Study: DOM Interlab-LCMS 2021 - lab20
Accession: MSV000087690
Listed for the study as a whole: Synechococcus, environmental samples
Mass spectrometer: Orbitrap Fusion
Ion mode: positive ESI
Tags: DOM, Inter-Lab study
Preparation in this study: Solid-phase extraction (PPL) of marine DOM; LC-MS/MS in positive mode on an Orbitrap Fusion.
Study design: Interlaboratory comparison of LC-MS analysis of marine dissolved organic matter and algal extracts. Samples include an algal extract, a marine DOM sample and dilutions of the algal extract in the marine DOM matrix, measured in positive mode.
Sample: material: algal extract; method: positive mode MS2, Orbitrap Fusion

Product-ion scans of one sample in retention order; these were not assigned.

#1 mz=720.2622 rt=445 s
STRONG (>25%) | 322.1196 / 323.1274 / 340.1301 / 341.1378 / 364.1537 / 396.1558 / 558.2079
WEAK (<25%) | 240.0422 / 251.1984 / 266.0580 / 271.0604 / 280.0735 / 284.0676 / 285.0753 / 294.0894 / 296.2203 / 320.1040 / 322.0975 / 340.1061 / 358.1407 / 363.1454 / 365.1556 / 366.1456 / 381.1560 / 384.1563 / 393.7198 / 397.1642 / 407.1719 / 501.9876 / 510.7007 / 540.3491 / 559.2159 / 584.5945 / 702.3474 / 703.9734 / 712.4365

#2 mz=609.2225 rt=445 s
STRONG (>25%) | 591.2104 / 609.2198
WEAK (<25%) | 144.9794 / 148.0145 / 148.0204 / 148.0272 / 148.0334 / 148.0404 / 148.0468 / 148.0531 / 182.9948 / 201.0048 / 246.9558 / 264.9666 / 269.9726 / 282.9771 / 287.9831 / 291.1607 / 291.1912 / 300.9875 / 305.9929 / 309.1714 / 332.1871 / 351.3775 / 357.0124 / 365.1967 / 375.0226 / 421.1368 / 463.1649 / 471.2221 / 529.0298 / 531.1899 / 572.2813 / 573.2018 / 584.0371 / 591.1539

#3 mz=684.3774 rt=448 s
STRONG (>25%) | 325.2344
WEAK (<25%) | 125.0951 / 148.0183 / 148.0248 / 148.0308 / 148.0379 / 148.0442 / 148.0505 / 148.0567 / 155.1050 / 167.0539 / 190.8890 / 205.1930 / 223.2030 / 225.0405 / 233.1877 / 239.0931 / 251.1982 / 263.0837 / 285.0075 / 299.0583 / 303.0164 / 343.2444 / 355.0670 / 359.0260 / 388.8830 / 390.3979 / 418.1436 / 418.9923 / 429.0840 / 486.2777 / 506.1864 / 564.6173 / 641.5583 / 656.1922 / 660.3660

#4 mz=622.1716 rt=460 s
STRONG (>25%) | 322.1196 / 323.1276 / 341.1380 / 364.1527 / 382.1402 / 396.1559 / 622.1702
WEAK (<25%) | 155.1050 / 196.0160 / 270.0516 / 280.0728 / 293.0805 / 304.1095 / 320.1037 / 321.1122 / 324.1359 / 340.1284 / 353.2287 / 365.1371 / 371.9775 / 380.1609 / 381.1575 / 384.1559 / 394.1415 / 397.1631 / 409.1624 / 422.1704 / 425.1590 / 434.1715 / 438.1662 / 467.1683 / 480.1762 / 481.1838 / 484.1714 / 496.1722 / 604.1602

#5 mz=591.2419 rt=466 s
STRONG (>25%) | 365.2267
WEAK (<25%) | 291.1906 / 341.0483 / 347.2174 / 407.2372 / 493.2735 / 545.2605 / 573.2299 / 591.2382

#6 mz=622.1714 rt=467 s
STRONG (>25%) | 322.1203 / 323.1281 / 340.1297 / 341.1380 / 364.1524 / 382.1408 / 396.1573 / 622.1717
WEAK (<25%) | 132.0695 / 148.9932 / 203.7955 / 232.8625 / 235.8163 / 282.7480 / 288.0615 / 303.1820 / 374.9688 / 398.0249 / 403.1430 / 407.9101 / 409.1650 / 425.1649 / 438.1664 / 463.2760 / 474.8958 / 496.1724 / 548.9812 / 583.5901 / 589.2457 / 594.4377 / 604.1616

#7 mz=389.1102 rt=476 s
STRONG (>25%) | 273.0263 / 389.1093
WEAK (<25%) | 172.9364 / 211.8757 / 221.1134 / 246.0529 / 284.1833 / 314.0522 / 340.1965 / 348.1804 / 368.6949 / 377.8569 / 378.4576

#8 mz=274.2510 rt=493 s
STRONG (>25%) | 274.2506
WEAK (<25%) | 149.0108 / 166.9443 / 181.0869 / 184.9548 / 186.9336 / 187.0259 / 189.1493 / 189.9600 / 190.1572 / 194.9390 / 196.1103 / 207.9702 / 209.9492 / 209.9624 / 212.9492 / 217.9547 / 232.9653 / 232.9782 / 233.1136 / 235.9649 / 256.2613 / 258.9810 / 265.1353

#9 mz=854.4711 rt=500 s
STRONG (>25%) | 495.3278
WEAK (<25%) | 121.1001 / 123.1156 / 125.0951 / 135.1154 / 155.1053 / 171.1001 / 189.1102 / 205.1934 / 215.1775 / 223.2035 / 227.1258 / 233.1878 / 245.1362 / 251.1983 / 269.2090 / 313.2705 / 325.2346 / 513.3373

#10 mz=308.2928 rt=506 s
STRONG (>25%) | 220.9041 / 243.9200 / 308.2921
WEAK (<25%) | 125.0281 / 126.0207 / 137.0948 / 138.0541 / 147.9929 / 148.0174 / 148.0238 / 148.0302 / 148.0371 / 148.0435 / 148.0503 / 148.0563 / 156.0656 / 156.8882 / 158.0294 / 174.8988 / 177.1618 / 184.8834 / 192.0979 / 192.9094 / 202.8936 / 210.9197 / 211.0922 / 215.9251 / 219.2075 / 225.9095 / 233.9348 / 238.9145 / 248.1619 / 261.9301 / 266.9359 / 290.1722

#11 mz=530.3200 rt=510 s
STRONG (>25%) | 262.1163 / 530.3190
WEAK (<25%) | 155.1051 / 172.1325 / 173.1059 / 176.0805 / 202.0591 / 217.0103 / 217.0953 / 218.1269 / 220.0699 / 227.1257 / 234.1223 / 251.1984 / 259.8571 / 296.1005 / 317.1475 / 346.9859 / 409.2031 / 410.2126 / 420.2632 / 435.3761 / 448.2615 / 459.2798 / 466.2703 / 481.2687 / 484.2816 / 486.3389 / 489.2902 / 507.2977 / 512.3052

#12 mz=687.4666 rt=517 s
STRONG (>25%) | 137.0447 / 687.4645
WEAK (<25%) | 121.0998 / 123.1155 / 125.0947 / 135.1153 / 139.1105 / 149.1306 / 215.1776 / 233.1879 / 249.1831 / 251.1984 / 255.1935 / 256.1967 / 259.1522 / 325.2344 / 327.2504 / 328.0255 / 328.2532 / 353.2665 / 387.2359 / 405.2464 / 419.2621 / 440.2544 / 444.5438 / 465.2234 / 476.8958 / 511.1119 / 559.0889 / 597.2273 / 610.6718 / 628.4547 / 652.7656
